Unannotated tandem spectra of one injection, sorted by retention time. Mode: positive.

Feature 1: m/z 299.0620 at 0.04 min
285.028,1.000
268.996,0.351
299.063,0.263
73.048,0.194
91.058,0.130
279.005,0.113
261.826,0.112
57.022,0.106
65.990,0.101

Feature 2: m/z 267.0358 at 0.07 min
91.058,1.000
73.048,0.694
229.002,0.320
252.984,0.233
221.966,0.168
265.019,0.146
267.032,0.114
221.987,0.105
189.956,0.076
109.938,0.058

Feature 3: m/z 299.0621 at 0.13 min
285.028,1.000
299.063,0.376
268.997,0.327
91.058,0.234
73.048,0.136
87.937,0.113
87.862,0.106

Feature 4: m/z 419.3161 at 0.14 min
71.086,1.000
149.024,0.920
57.071,0.532
85.102,0.475
60.914,0.049
228.005,0.048

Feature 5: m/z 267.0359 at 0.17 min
91.058,1.000
73.048,0.621
229.001,0.255
252.983,0.211
267.032,0.153
227.022,0.107
265.019,0.092
235.010,0.089
223.209,0.076
143.079,0.072

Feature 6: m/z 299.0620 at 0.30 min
285.029,1.000
220.244,0.614
299.061,0.508
268.998,0.440
91.058,0.378
227.041,0.152
73.047,0.142
283.051,0.133
65.056,0.131

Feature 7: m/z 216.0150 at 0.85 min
216.015,1.000
122.170,0.055

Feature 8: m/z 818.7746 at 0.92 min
122.925,1.000
258.900,0.386
242.926,0.279
106.951,0.170
190.912,0.169
174.938,0.137
274.873,0.062
124.922,0.057
378.899,0.042
394.878,0.038
112.896,0.036
206.885,0.034
158.965,0.033
315.853,0.032
138.071,0.031
671.228,0.029
681.113,0.027
174.984,0.025

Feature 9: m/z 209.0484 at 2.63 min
203.939,1.000
135.023,0.394
153.034,0.245

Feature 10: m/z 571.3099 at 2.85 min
70.066,1.000
230.114,0.808
215.139,0.310
72.082,0.213
213.087,0.162
243.134,0.131
86.097,0.105
133.061,0.104
224.815,0.075
197.127,0.074
562.958,0.053
125.877,0.048
90.896,0.041

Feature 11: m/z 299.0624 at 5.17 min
299.061,1.000
255.095,0.755
283.031,0.234
220.256,0.171
213.048,0.145
285.029,0.118
220.230,0.100
91.058,0.095
281.052,0.095
211.123,0.092
266.998,0.081
268.997,0.061
122.033,0.058
78.978,0.053

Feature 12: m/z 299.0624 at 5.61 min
299.062,1.000
283.029,0.197
285.027,0.091
281.052,0.087
91.058,0.078
223.922,0.073
223.944,0.064
212.986,0.049
198.878,0.044
51.977,0.038
50.022,0.038

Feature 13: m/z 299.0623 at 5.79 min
299.062,1.000
283.031,0.257
220.251,0.190
285.029,0.080
281.051,0.067
119.985,0.044

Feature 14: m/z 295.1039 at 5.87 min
283.031,1.000
267.001,0.429
91.058,0.276
224.778,0.165
281.052,0.143
73.048,0.137
225.044,0.101
261.236,0.086
106.939,0.080
136.853,0.077
133.144,0.073

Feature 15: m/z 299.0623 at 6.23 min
299.062,1.000
220.251,0.211
283.030,0.172
281.052,0.081
266.998,0.071
139.007,0.047

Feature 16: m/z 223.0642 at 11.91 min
149.024,1.000
91.058,0.285
209.013,0.240
223.064,0.178
73.048,0.167
217.037,0.132
58.983,0.122

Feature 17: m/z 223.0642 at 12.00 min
220.616,1.000
223.063,0.542
91.058,0.450
140.292,0.239
81.245,0.234
102.441,0.223
54.635,0.213
80.146,0.210

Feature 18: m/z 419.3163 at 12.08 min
71.086,1.000
149.024,0.800
57.071,0.556
217.942,0.453
85.102,0.362
303.329,0.130
87.889,0.054

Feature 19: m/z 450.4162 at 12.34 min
74.097,1.000
57.071,0.133
223.411,0.128
126.167,0.054

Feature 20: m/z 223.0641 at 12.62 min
218.041,1.000
91.058,0.284
218.067,0.236
223.063,0.216
73.047,0.199
145.119,0.142
136.848,0.139

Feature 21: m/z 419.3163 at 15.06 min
71.086,1.000
149.023,0.760
57.071,0.526
85.102,0.439

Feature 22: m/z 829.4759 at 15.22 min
603.461,1.000
291.193,0.493
365.230,0.222
347.220,0.073
313.273,0.068
353.265,0.058
303.352,0.051
303.313,0.050
71.086,0.046
67.050,0.045
603.352,0.044
95.086,0.035
650.580,0.027
380.209,0.027
150.858,0.026

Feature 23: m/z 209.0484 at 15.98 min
209.047,1.000
192.031,0.555
160.917,0.523

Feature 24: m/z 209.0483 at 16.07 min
125.082,1.000
209.048,0.941
75.028,0.314

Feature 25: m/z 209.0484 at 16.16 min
125.082,1.000
209.047,0.473
167.093,0.219
111.090,0.175
193.908,0.166

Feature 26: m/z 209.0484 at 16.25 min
125.083,1.000
209.048,0.736
64.041,0.170
63.055,0.162

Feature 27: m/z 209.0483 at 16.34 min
125.083,1.000
209.048,0.377
163.907,0.168
83.872,0.167
63.092,0.149

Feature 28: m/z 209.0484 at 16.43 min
125.083,1.000
209.048,0.446
207.035,0.213

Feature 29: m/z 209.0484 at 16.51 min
125.083,1.000
209.048,0.253
167.093,0.186

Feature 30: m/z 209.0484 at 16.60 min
125.083,1.000
209.047,0.284
77.932,0.136

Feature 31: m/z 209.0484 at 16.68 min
125.082,1.000
209.049,0.748
57.951,0.225

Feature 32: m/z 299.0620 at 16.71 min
299.064,1.000
285.029,0.997
220.255,0.954
268.997,0.238
73.047,0.221
120.119,0.219
95.931,0.213
93.876,0.209
128.038,0.177

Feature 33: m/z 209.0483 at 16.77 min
125.082,1.000
209.047,0.503
73.047,0.321
77.899,0.285

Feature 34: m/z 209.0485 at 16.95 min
209.048,1.000
125.083,0.491
105.864,0.410

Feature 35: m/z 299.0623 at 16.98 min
299.062,1.000
285.028,0.531
220.264,0.322
268.997,0.276
220.239,0.218
283.027,0.135
163.908,0.116
106.884,0.107

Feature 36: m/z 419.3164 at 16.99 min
71.086,1.000
149.024,0.896
57.071,0.539
85.102,0.450
303.324,0.066
265.114,0.056
223.078,0.052
254.715,0.050
285.186,0.050
253.238,0.050

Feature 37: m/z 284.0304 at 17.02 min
269.978,1.000
270.000,0.626
73.047,0.247
65.005,0.223
92.057,0.194
270.026,0.186
218.766,0.183

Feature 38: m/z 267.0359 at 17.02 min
91.058,1.000
73.048,0.647
229.002,0.278
267.033,0.236
252.984,0.231
265.019,0.162
227.020,0.153
133.144,0.113
102.047,0.111

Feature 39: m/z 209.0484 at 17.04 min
125.083,1.000
209.048,0.504
167.093,0.229
77.936,0.200
59.032,0.174

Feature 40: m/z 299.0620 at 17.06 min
285.029,1.000
299.063,0.860
220.266,0.596
91.058,0.327
268.996,0.310
220.240,0.294
215.046,0.179
64.898,0.157
133.821,0.151
80.024,0.149

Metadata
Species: Escherichia coli
Instrument: Q Exactive HF
Preparation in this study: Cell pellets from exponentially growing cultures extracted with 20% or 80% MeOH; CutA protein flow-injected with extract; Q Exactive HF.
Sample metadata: extract: 20% methanol; treatment: CutA protein flow injection; genotype: cutA knockout
Study: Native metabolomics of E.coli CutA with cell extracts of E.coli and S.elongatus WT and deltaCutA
